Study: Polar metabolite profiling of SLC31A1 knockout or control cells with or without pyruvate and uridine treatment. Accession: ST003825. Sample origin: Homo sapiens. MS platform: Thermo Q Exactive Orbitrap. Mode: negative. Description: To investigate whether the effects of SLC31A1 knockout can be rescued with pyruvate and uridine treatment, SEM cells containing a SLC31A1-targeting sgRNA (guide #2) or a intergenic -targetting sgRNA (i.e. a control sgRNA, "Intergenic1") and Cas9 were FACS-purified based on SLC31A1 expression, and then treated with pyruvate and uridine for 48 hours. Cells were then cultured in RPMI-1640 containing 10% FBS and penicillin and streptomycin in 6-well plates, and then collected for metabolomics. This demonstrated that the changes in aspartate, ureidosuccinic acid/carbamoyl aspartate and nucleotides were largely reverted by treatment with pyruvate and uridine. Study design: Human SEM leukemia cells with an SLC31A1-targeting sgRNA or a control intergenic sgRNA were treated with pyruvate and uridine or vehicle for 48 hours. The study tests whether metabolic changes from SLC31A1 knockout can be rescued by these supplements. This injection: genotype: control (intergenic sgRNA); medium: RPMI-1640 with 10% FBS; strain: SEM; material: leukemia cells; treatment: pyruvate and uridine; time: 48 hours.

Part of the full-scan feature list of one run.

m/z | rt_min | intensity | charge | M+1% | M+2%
289.954 | 3.48 | 2.3e6 | - | - | -
106.996 | 3.51 | 3.0e6 | - | - | -
258.000 | 3.53 | 3.5e6 | - | - | -
94.996 | 3.53 | 2.5e6 | - | - | -
153.993 | 3.56 | 8.3e6 | - | - | -
822.914 | 3.56 | 4.3e6 | - | - | -
258.096 | 3.56 | 2.4e6 | - | - | -
307.004 | 3.56 | 2.0e6 | - | - | -
138.968 | 3.56 | 1.8e6 | - | - | -
395.182 | 3.56 | 1.7e6 | - | - | -
394.987 | 3.58 | 4.1e6 | - | - | -
306.967 | 3.63 | 2.1e6 | - | - | -
394.923 | 3.65 | 5.3e6 | - | - | -
257.870 | 3.65 | 4.0e6 | - | - | -
110.991 | 3.68 | 2.6e7 | - | - | -
126.968 | 3.68 | 1.1e7 | - | - | -
394.931 | 3.68 | 3.8e6 | - | - | -
258.010 | 3.70 | 6.1e6 | - | - | -
258.004 | 3.70 | 3.9e6 | - | - | -
307.002 | 3.70 | 2.0e6 | - | - | -
87.996 | 3.70 | 2.0e6 | - | - | -
395.167 | 3.72 | 1.8e6 | - | - | -
258.088 | 3.73 | 4.0e6 | - | - | -
138.991 | 3.73 | 2.1e6 | - | - | -
106.996 | 3.75 | 4.0e6 | - | - | -
153.993 | 3.78 | 9.6e6 | 1 | 17 | -
94.996 | 3.78 | 4.0e6 | - | - | -
153.988 | 3.78 | 1.9e6 | - | - | -
212.018 | 3.78 | 1.8e6 | - | - | -
258.026 | 3.80 | 1.9e6 | - | - | -
201.021 | 3.83 | 2.7e6 | - | - | -
307.004 | 3.83 | 2.6e6 | - | - | -
138.992 | 3.83 | 2.1e6 | - | - | -
110.991 | 3.85 | 2.7e7 | - | - | -
258.091 | 3.85 | 5.0e6 | - | - | -
243.986 | 3.85 | 1.9e6 | - | - | -
395.173 | 3.88 | 2.7e6 | - | - | -
112.987 | 3.88 | 2.1e6 | - | - | -
306.967 | 3.90 | 3.9e6 | - | - | -
123.056 | 3.90 | 2.4e6 | - | - | -
197.481 | 3.90 | 1.9e6 | - | - | -
257.963 | 3.92 | 5.4e6 | - | - | -
382.966 | 3.92 | 1.7e6 | - | - | -
394.924 | 3.94 | 5.8e6 | - | - | -
262.984 | 3.94 | 2.2e6 | - | - | -
153.993 | 3.95 | 8.6e6 | - | - | -
394.757 | 3.95 | 3.4e6 | - | - | -
258.010 | 3.97 | 7.6e6 | - | - | -
258.018 | 3.97 | 3.0e6 | - | - | -
87.996 | 3.97 | 2.4e6 | - | - | -
153.988 | 3.97 | 2.3e6 | - | - | -
138.968 | 4.00 | 1.9e6 | - | - | -
110.991 | 4.02 | 2.9e7 | - | - | -
257.871 | 4.02 | 6.0e6 | - | - | -
177.979 | 4.02 | 4.2e6 | - | - | -
286.971 | 4.02 | 2.0e6 | - | - | -
198.014 | 4.02 | 1.9e6 | - | - | -
394.752 | 4.04 | 2.7e6 | - | - | -
148.994 | 4.05 | 1.6e7 | - | - | -
153.993 | 4.05 | 1.2e7 | - | - | -
215.987 | 4.05 | 1.9e6 | - | - | -
197.977 | 4.05 | 1.9e6 | - | - | -
140.982 | 4.07 | 1.6e7 | - | - | -
258.094 | 4.07 | 6.3e6 | - | - | -
256.974 | 4.07 | 5.0e6 | - | - | -
257.866 | 4.07 | 3.9e6 | - | - | -
257.876 | 4.07 | 2.9e6 | - | - | -
184.023 | 4.07 | 2.3e6 | - | - | -
110.991 | 4.10 | 3.4e7 | - | - | -
87.996 | 4.10 | 2.5e6 | - | - | -
176.984 | 4.10 | 1.7e6 | - | - | -
394.882 | 4.12 | 1.9e6 | - | - | -
306.967 | 4.12 | 4.3e6 | - | - | -
124.987 | 4.15 | 3.8e6 | - | - | -
154.003 | 4.17 | 2.6e6 | - | - | -
258.087 | 4.17 | 2.4e6 | - | - | -
307.000 | 4.17 | 2.3e6 | - | - | -
353.975 | 4.17 | 2.2e6 | - | - | -
258.998 | 4.17 | 2.2e6 | - | - | -
302.015 | 4.17 | 1.9e6 | - | - | -
258.010 | 4.19 | 8.2e6 | - | - | -
258.099 | 4.19 | 2.4e6 | - | - | -
106.996 | 4.20 | 5.1e6 | - | - | -
153.988 | 4.20 | 3.1e6 | - | - | -
154.996 | 4.20 | 2.2e6 | - | - | -
231.982 | 4.22 | 2.6e7 | - | - | -
138.991 | 4.22 | 2.7e6 | - | - | -
395.008 | 4.24 | 6.3e6 | - | - | -
395.051 | 4.24 | 1.9e6 | - | - | -
197.481 | 4.24 | 2.2e6 | - | - | -
122.991 | 4.27 | 5.7e7 | - | - | -
153.993 | 4.27 | 1.1e7 | - | - | -
258.000 | 4.27 | 6.6e6 | - | - | -
87.996 | 4.27 | 2.7e6 | - | - | -
168.045 | 4.27 | 2.6e6 | - | - | -
241.974 | 4.27 | 1.9e6 | - | - | -
124.994 | 4.29 | 1.2e7 | - | - | -
198.002 | 4.29 | 3.3e6 | - | - | -
188.984 | 4.29 | 1.7e6 | - | - | -
153.993 | 4.34 | 1.0e7 | - | - | -
257.876 | 4.34 | 4.0e6 | - | - | -
262.988 | 4.34 | 3.5e6 | - | - | -
260.980 | 4.37 | 3.3e7 | - | - | -
106.996 | 4.37 | 6.0e6 | - | - | -
185.969 | 4.37 | 4.6e6 | - | - | -
395.168 | 4.37 | 2.9e6 | - | - | -
257.959 | 4.39 | 8.8e6 | - | - | -
394.896 | 4.39 | 3.9e6 | - | - | -
110.991 | 4.39 | 3.1e7 | - | - | -
394.753 | 4.39 | 3.8e6 | - | - | -
234.970 | 4.39 | 1.8e6 | - | - | -
199.010 | 4.42 | 1.8e7 | - | - | -
795.941 | 4.42 | 2.3e6 | - | - | -
228.008 | 4.42 | 1.7e6 | - | - | -
226.009 | 4.44 | 5.4e6 | - | - | -
139.023 | 4.44 | 2.1e6 | - | - | -
147.015 | 4.44 | 1.7e6 | - | - | -
231.990 | 4.47 | 2.6e7 | - | - | -
153.993 | 4.47 | 8.4e6 | - | - | -
257.872 | 4.47 | 6.4e6 | - | - | -
258.087 | 4.47 | 3.9e6 | - | - | -
108.003 | 4.47 | 2.2e6 | - | - | -
229.016 | 4.47 | 2.2e6 | - | - | -
198.014 | 4.47 | 1.9e6 | - | - | -
135.986 | 4.49 | 7.8e6 | - | - | -
87.996 | 4.49 | 2.8e6 | - | - | -
189.992 | 4.49 | 2.8e6 | - | - | -
138.992 | 4.49 | 2.6e6 | - | - | -
197.977 | 4.49 | 2.5e6 | - | - | -
257.945 | 4.51 | 3.9e6 | - | - | -
172.023 | 4.52 | 8.9e6 | - | - | -
171.015 | 4.52 | 6.5e6 | - | - | -
212.984 | 4.52 | 6.4e6 | - | - | -
175.010 | 4.52 | 6.1e6 | - | - | -
123.994 | 4.52 | 5.0e6 | - | - | -
94.996 | 4.52 | 4.2e6 | - | - | -
301.011 | 4.54 | 8.2e6 | - | - | -
139.989 | 4.57 | 2.4e7 | - | - | -
233.982 | 4.57 | 1.4e7 | - | - | -
153.993 | 4.57 | 8.4e6 | - | - | -
277.995 | 4.57 | 3.6e6 | - | - | -
164.018 | 4.57 | 3.5e6 | - | - | -
230.982 | 4.59 | 8.3e6 | - | - | -
87.996 | 4.59 | 3.2e6 | - | - | -
189.979 | 4.59 | 2.0e6 | - | - | -
217.987 | 4.61 | 6.3e6 | - | - | -
275.972 | 4.61 | 5.8e6 | - | - | -
277.975 | 4.61 | 5.4e6 | - | - | -
307.003 | 4.61 | 3.4e6 | - | - | -
111.994 | 4.61 | 2.8e6 | - | - | -
154.003 | 4.61 | 2.4e6 | - | - | -
200.984 | 4.61 | 1.9e6 | - | - | -
307.023 | 4.63 | 2.6e6 | - | - | -
350.976 | 4.64 | 1.4e8 | - | - | -
352.971 | 4.64 | 1.3e7 | 1 | 18 | -
257.869 | 4.64 | 5.9e6 | - | - | -
258.089 | 4.64 | 4.6e6 | - | - | -
106.996 | 4.64 | 4.4e6 | - | - | -
261.974 | 4.64 | 3.7e6 | - | - | -
174.002 | 4.64 | 3.0e6 | - | - | -
202.987 | 4.64 | 2.7e6 | - | - | -
188.984 | 4.64 | 2.2e6 | - | - | -
200.013 | 4.64 | 2.1e6 | - | - | -
198.014 | 4.64 | 1.9e6 | - | - | -
258.010 | 4.66 | 9.1e6 | - | - | -
394.881 | 4.66 | 2.8e6 | - | - | -
94.996 | 4.66 | 5.1e6 | - | - | -
153.993 | 4.69 | 1.1e7 | - | - | -
258.092 | 4.69 | 6.3e6 | - | - | -
201.002 | 4.69 | 2.7e6 | - | - | -
138.968 | 4.69 | 1.9e6 | - | - | -
168.984 | 4.71 | 6.4e6 | - | - | -
138.991 | 4.71 | 3.3e6 | - | - | -
394.765 | 4.71 | 3.0e6 | - | - | -
225.997 | 4.71 | 2.9e6 | - | - | -
205.974 | 4.71 | 2.5e6 | - | - | -
258.999 | 4.71 | 2.4e6 | - | - | -
394.912 | 4.73 | 1.0e7 | 1 | 20 | -
277.992 | 4.73 | 3.6e6 | - | - | -
397.964 | 4.74 | 2.9e7 | - | - | -
398.958 | 4.74 | 6.2e6 | - | - | -
153.988 | 4.74 | 2.1e6 | - | - | -
168.046 | 4.74 | 1.7e6 | - | - | -
257.982 | 4.76 | 2.7e9 | 1 | 14 | 10
273.976 | 4.76 | 5.6e7 | - | - | -
303.975 | 4.76 | 4.3e7 | - | - | -
230.990 | 4.76 | 3.9e7 | - | - | -
232.974 | 4.76 | 1.8e7 | - | - | -
203.995 | 4.76 | 7.7e6 | - | - | -
244.974 | 4.76 | 7.7e6 | - | - | -
204.979 | 4.76 | 6.6e6 | - | - | -
259.970 | 4.76 | 3.7e6 | - | - | -
232.993 | 4.76 | 3.7e6 | - | - | -
241.974 | 4.76 | 2.0e6 | - | - | -
260.992 | 4.79 | 3.4e7 | - | - | -
216.979 | 4.79 | 7.0e6 | - | - | -
199.983 | 4.79 | 5.8e6 | - | - | -
134.007 | 4.79 | 3.5e6 | - | - | -
154.996 | 4.79 | 3.1e6 | - | - | -
139.985 | 4.79 | 3.0e6 | - | - | -
395.008 | 4.81 | 8.6e6 | - | - | -
274.980 | 4.81 | 8.4e6 | - | - | -
261.213 | 4.81 | 3.3e6 | - | - | -
197.987 | 4.81 | 1.2e8 | - | - | -
169.992 | 4.81 | 1.1e8 | - | - | -
122.991 | 4.81 | 6.0e7 | - | - | -
154.985 | 4.81 | 1.1e7 | - | - | -
153.993 | 4.81 | 1.1e7 | - | - | -
107.991 | 4.81 | 7.5e6 | - | - | -
171.988 | 4.81 | 6.0e6 | - | - | -
234.985 | 4.81 | 1.9e6 | - | - | -
178.987 | 4.81 | 1.8e6 | - | - | -
307.989 | 4.83 | 7.1e7 | - | - | -
257.953 | 4.83 | 9.4e6 | - | - | -
262.984 | 4.83 | 3.2e6 | - | - | -
205.987 | 4.84 | 1.1e7 | - | - | -
306.949 | 4.86 | 2.9e6 | - | - | -
155.000 | 4.86 | 2.4e7 | - | - | -
170.995 | 4.86 | 7.8e6 | - | - | -
309.985 | 4.86 | 7.2e6 | - | - | -
790.943 | 4.89 | 3.3e8 | 1 | 36 | 22
155.993 | 4.89 | 1.7e7 | - | - | -
87.885 | 4.89 | 1.6e7 | - | - | -
258.091 | 4.89 | 5.9e6 | - | - | -
87.884 | 4.89 | 4.9e6 | - | - | -
154.003 | 4.89 | 3.0e6 | - | - | -
138.986 | 4.91 | 3.9e8 | - | - | -
152.989 | 4.91 | 2.1e8 | 1 | 5 | 1
110.991 | 4.91 | 3.5e7 | - | - | -
200.018 | 4.91 | 2.4e7 | - | - | -
213.992 | 4.91 | 2.3e7 | 1 | 17 | 29
257.996 | 4.91 | 2.0e7 | - | - | -
196.979 | 4.91 | 2.0e7 | - | - | -
257.993 | 4.91 | 1.8e7 | - | - | -
394.992 | 4.91 | 1.3e7 | - | - | -
258.000 | 4.91 | 7.6e6 | - | - | -
162.002 | 4.91 | 5.7e6 | - | - | -
395.000 | 4.91 | 5.6e6 | - | - | -
214.987 | 4.91 | 4.3e6 | - | - | -
232.986 | 4.91 | 4.2e6 | - | - | -
229.959 | 4.91 | 4.0e6 | - | - | -
212.018 | 4.91 | 3.0e6 | - | - | -
175.486 | 4.91 | 3.0e6 | - | - | -
229.998 | 4.91 | 2.0e6 | - | - | -
108.003 | 4.91 | 2.0e6 | - | - | -
176.984 | 4.91 | 1.8e6 | - | - | -
394.944 | 4.94 | 1.7e7 | - | - | -
151.981 | 4.94 | 8.1e6 | - | - | -
243.985 | 4.94 | 2.3e6 | - | - | -
394.923 | 4.95 | 9.6e6 | - | - | -
258.098 | 4.98 | 2.8e6 | - | - | -
257.938 | 4.98 | 2.5e6 | - | - | -
394.965 | 4.98 | 2.3e9 | - | - | -
351.979 | 4.98 | 2.3e7 | - | - | -
140.982 | 4.98 | 1.9e7 | - | - | -
257.872 | 4.98 | 5.9e6 | - | - | -
394.758 | 4.98 | 4.5e6 | - | - | -
94.996 | 4.98 | 4.5e6 | - | - | -
307.001 | 4.98 | 3.2e6 | - | - | -
197.977 | 4.98 | 2.5e6 | - | - | -
395.181 | 5.00 | 2.5e6 | - | - | -
229.987 | 5.01 | 3.1e8 | - | - | -
227.005 | 5.01 | 1.8e7 | - | - | -
257.963 | 5.01 | 7.5e6 | - | - | -
106.996 | 5.01 | 5.6e6 | - | - | -
258.095 | 5.01 | 4.6e6 | - | - | -
201.021 | 5.01 | 2.9e6 | - | - | -
168.046 | 5.01 | 2.8e6 | - | - | -
261.980 | 5.03 | 2.4e7 | - | - | -
257.970 | 5.03 | 1.3e7 | - | - | -
201.992 | 5.03 | 8.3e6 | - | - | -
154.996 | 5.03 | 3.2e6 | - | - | -
178.987 | 5.03 | 2.2e6 | - | - | -
141.985 | 5.03 | 2.0e6 | - | - | -
258.010 | 5.05 | 9.6e6 | - | - | -
257.945 | 5.05 | 4.1e6 | - | - | -
153.992 | 5.06 | 8.5e6 | - | - | -
87.996 | 5.06 | 4.2e6 | - | - | -
307.004 | 5.06 | 3.9e6 | - | - | -
153.989 | 5.06 | 2.7e6 | - | - | -
138.992 | 5.06 | 2.4e6 | - | - | -
278.983 | 5.08 | 4.1e6 | - | - | -
257.866 | 5.08 | 2.9e6 | - | - | -
306.949 | 5.08 | 2.8e6 | - | - | -
242.982 | 5.08 | 1.7e7 | - | - | -
174.984 | 5.08 | 1.7e7 | - | - | -
258.091 | 5.08 | 6.5e6 | - | - | -
352.981 | 5.08 | 3.3e6 | - | - | -
228.008 | 5.08 | 1.8e6 | - | - | -
307.023 | 5.10 | 2.7e6 | - | - | -
275.980 | 5.11 | 5.2e7 | - | - | -
308.981 | 5.11 | 4.9e7 | - | - | -
276.988 | 5.11 | 3.1e7 | - | - | -
198.990 | 5.11 | 1.0e7 | - | - | -
151.981 | 5.11 | 7.4e6 | - | - | -
228.979 | 5.11 | 7.0e6 | - | - | -
394.931 | 5.11 | 6.5e6 | - | - | -
261.995 | 5.11 | 4.7e6 | - | - | -
305.970 | 5.11 | 4.5e6 | - | - | -
277.995 | 5.11 | 4.3e6 | - | - | -
258.999 | 5.11 | 2.1e6 | - | - | -
258.019 | 5.13 | 3.0e6 | - | - | -
306.986 | 5.13 | 5.5e8 | - | - | -
153.997 | 5.13 | 3.8e8 | - | - | -
257.967 | 5.13 | 1.8e7 | - | - | -
394.987 | 5.13 | 8.3e6 | - | - | -
304.978 | 5.13 | 6.9e6 | - | - | -
398.966 | 5.13 | 5.3e6 | - | - | -
235.978 | 5.13 | 1.8e6 | - | - | -
139.029 | 5.13 | 1.7e6 | - | - | -
395.968 | 5.16 | 3.7e8 | - | - | -
396.961 | 5.16 | 1.9e8 | - | - | -
110.991 | 5.16 | 3.3e7 | - | - | -
394.939 | 5.16 | 1.7e7 | - | - | -
308.990 | 5.16 | 7.4e6 | - | - | -
395.000 | 5.16 | 6.2e6 | - | - | -
98.743 | 5.16 | 4.9e6 | - | - | -
123.986 | 5.16 | 3.1e6 | - | - | -
321.985 | 5.16 | 3.1e6 | - | - | -
200.983 | 5.16 | 1.8e6 | - | - | -
87.997 | 5.18 | 4.3e6 | - | - | -
262.984 | 5.18 | 2.4e6 | - | - | -
88.107 | 5.18 | 2.0e6 | - | - | -
107.991 | 5.21 | 6.5e6 | - | - | -
394.763 | 5.21 | 3.2e6 | - | - | -
202.987 | 5.21 | 2.4e6 | - | - | -
205.974 | 5.21 | 2.2e6 | - | - | -
108.003 | 5.21 | 1.9e6 | - | - | -
395.185 | 5.23 | 3.2e6 | - | - | -
123.999 | 5.23 | 9.2e6 | - | - | -
245.982 | 5.23 | 8.4e6 | - | - | -
112.987 | 5.23 | 3.4e6 | - | - | -
215.987 | 5.23 | 2.4e6 | - | - | -
200.013 | 5.23 | 2.0e6 | - | - | -
243.985 | 5.23 | 1.7e6 | - | - | -
258.018 | 5.25 | 3.6e6 | - | - | -
153.993 | 5.26 | 7.8e6 | - | - | -
257.963 | 5.26 | 6.4e6 | - | - | -
94.996 | 5.26 | 3.7e6 | - | - | -
153.989 | 5.26 | 2.7e6 | - | - | -
138.020 | 5.28 | 3.5e7 | - | - | -
257.875 | 5.28 | 4.1e6 | - | - | -
138.989 | 5.28 | 3.7e6 | - | - | -
395.177 | 5.28 | 3.6e6 | - | - | -
259.970 | 5.28 | 2.9e6 | - | - | -
138.991 | 5.28 | 2.6e6 | - | - | -
175.486 | 5.28 | 2.2e6 | - | - | -
258.027 | 5.30 | 2.0e6 | - | - | -
184.023 | 5.31 | 2.4e6 | - | - | -
197.481 | 5.31 | 1.9e6 | - | - | -
258.000 | 5.33 | 6.4e6 | - | - | -
395.000 | 5.33 | 5.4e6 | - | - | -
758.971 | 5.33 | 4.2e6 | - | - | -
276.016 | 5.33 | 2.2e6 | - | - | -
258.010 | 5.35 | 7.4e6 | - | - | -
229.016 | 5.35 | 2.2e6 | - | - | -
394.896 | 5.37 | 3.7e6 | - | - | -
269.039 | 5.40 | 6.7e6 | 1 | 18 | -
258.093 | 5.40 | 4.2e6 | 1 | 16 | -
245.015 | 5.40 | 2.2e6 | - | - | -
363.997 | 5.40 | 1.9e6 | - | - | -
228.013 | 5.42 | 1.8e7 | - | - | -
272.002 | 5.43 | 4.8e6 | - | - | -
198.015 | 5.43 | 3.8e6 | - | - | -
257.866 | 5.43 | 1.9e6 | - | - | -
94.981 | 5.45 | 2.2e6 | - | - | -
80.965 | 5.48 | 3.7e6 | - | - | -
395.000 | 5.50 | 3.0e6 | - | - | -
258.004 | 5.57 | 2.5e6 | - | - | -
395.170 | 5.60 | 2.0e6 | - | - | -
306.967 | 5.60 | 1.9e6 | - | - | -
94.996 | 5.63 | 1.8e6 | - | - | -
153.992 | 5.70 | 3.0e6 | - | - | -
137.105 | 5.70 | 1.7e6 | - | - | -
394.754 | 5.72 | 1.9e6 | - | - | -
140.982 | 5.73 | 5.5e6 | - | - | -
153.993 | 5.73 | 3.2e6 | - | - | -
177.041 | 5.75 | 3.3e6 | - | - | -
145.014 | 5.77 | 1.7e6 | - | - | -
257.959 | 5.79 | 2.8e6 | - | - | -
394.987 | 5.80 | 4.1e6 | - | - | -
395.173 | 5.80 | 2.0e6 | - | - | -
395.036 | 5.82 | 2.2e6 | - | - | -
257.994 | 5.82 | 6.4e6 | - | - | -
89.024 | 5.85 | 9.8e6 | - | - | -
99.009 | 5.85 | 4.1e6 | - | - | -
130.087 | 5.85 | 2.4e6 | - | - | -
135.986 | 5.87 | 2.0e6 | - | - | -
586.993 | 5.89 | 1.7e6 | - | - | -
129.019 | 5.90 | 8.6e6 | 1 | 10 | -
258.000 | 5.92 | 1.7e6 | - | - | -
153.993 | 5.95 | 2.8e6 | - | - | -
395.000 | 5.95 | 2.2e6 | - | - | -
112.988 | 5.97 | 2.3e6 | - | - | -
142.999 | 6.02 | 4.0e6 | - | - | -
233.030 | 6.02 | 2.9e6 | - | - | -
153.992 | 6.04 | 2.0e6 | - | - | -
394.756 | 6.07 | 2.1e6 | - | - | -
89.024 | 6.14 | 9.0e6 | - | - | -
110.991 | 6.19 | 6.5e6 | - | - | -
